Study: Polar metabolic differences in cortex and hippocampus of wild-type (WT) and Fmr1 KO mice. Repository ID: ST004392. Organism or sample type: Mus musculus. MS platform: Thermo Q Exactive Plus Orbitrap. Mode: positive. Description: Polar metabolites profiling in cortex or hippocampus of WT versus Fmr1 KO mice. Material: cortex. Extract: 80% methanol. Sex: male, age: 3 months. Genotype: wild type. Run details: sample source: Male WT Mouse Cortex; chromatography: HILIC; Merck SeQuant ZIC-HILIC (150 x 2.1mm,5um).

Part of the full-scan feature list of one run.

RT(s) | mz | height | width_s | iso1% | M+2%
124 | 283.175 | 1.4e6 | 6 | 13 | -
124 | 300.201 | 1.1e6 | 6 | 13 | 11
125 | 274.092 | 5.2e6 | 9 | 12 | -
125 | 239.149 | 2.8e6 | 7 | 11 | 5
125 | 239.139 | 2.6e6 | 7 | 12 | 6
125 | 292.102 | 2.0e6 | 9 | 11 | -
125 | 548.540 | 8.0e5 | 9 | 43 | -
125 | 948.329 | 7.8e5 | 9 | 48 | 17
125 | 303.075 | 7.6e5 | 6 | - | -
125 | 121.029 | 7.3e5 | 9 | - | -
127 | 195.078 | 3.2e6 | 13 | 9 | -
127 | 171.113 | 2.0e6 | 30 | - | -
130 | 195.123 | 1.4e6 | 20 | 10 | -
134 | 273.065 | 1.9e6 | 29 | - | -
135 | 104.107 | 1.2e6 | 6 | - | -
135 | 215.154 | 1.1e6 | 10 | - | -
135 | 86.097 | 9.1e5 | 6 | - | -
137 | 144.982 | 1.2e6 | 6 | - | -
140 | 114.092 | 1.4e6 | 25 | 7 | -
144 | 123.055 | 1.3e6 | 20 | - | -
147 | 113.108 | 1.5e6 | 32 | - | -
154 | 158.096 | 1.8e6 | 16 | - | -
157 | 123.055 | 3.6e6 | 10 | - | -
157 | 171.113 | 1.7e6 | 58 | - | -
157 | 151.096 | 8.7e5 | 29 | 9 | -
163 | 144.982 | 5.5e6 | 6 | - | -
163 | 146.980 | 2.5e6 | 6 | - | -
163 | 104.107 | 2.2e6 | 4 | 6 | -
163 | 530.529 | 1.5e6 | 6 | 37 | -
163 | 548.540 | 9.0e5 | 6 | 38 | -
163 | 264.268 | 7.5e5 | 6 | - | -
164 | 80.050 | 7.0e5 | 6 | - | -
169 | 171.149 | 6.8e6 | 6 | - | -
169 | 113.108 | 1.5e6 | 12 | - | -
169 | 123.050 | 1.2e6 | 12 | - | -
170 | 158.096 | 5.1e6 | 4 | 11 | -
170 | 146.980 | 4.1e6 | 6 | - | -
170 | 215.154 | 2.3e6 | 6 | - | -
170 | 185.111 | 9.6e5 | 7 | - | -
170 | 123.041 | 7.0e5 | 12 | - | -
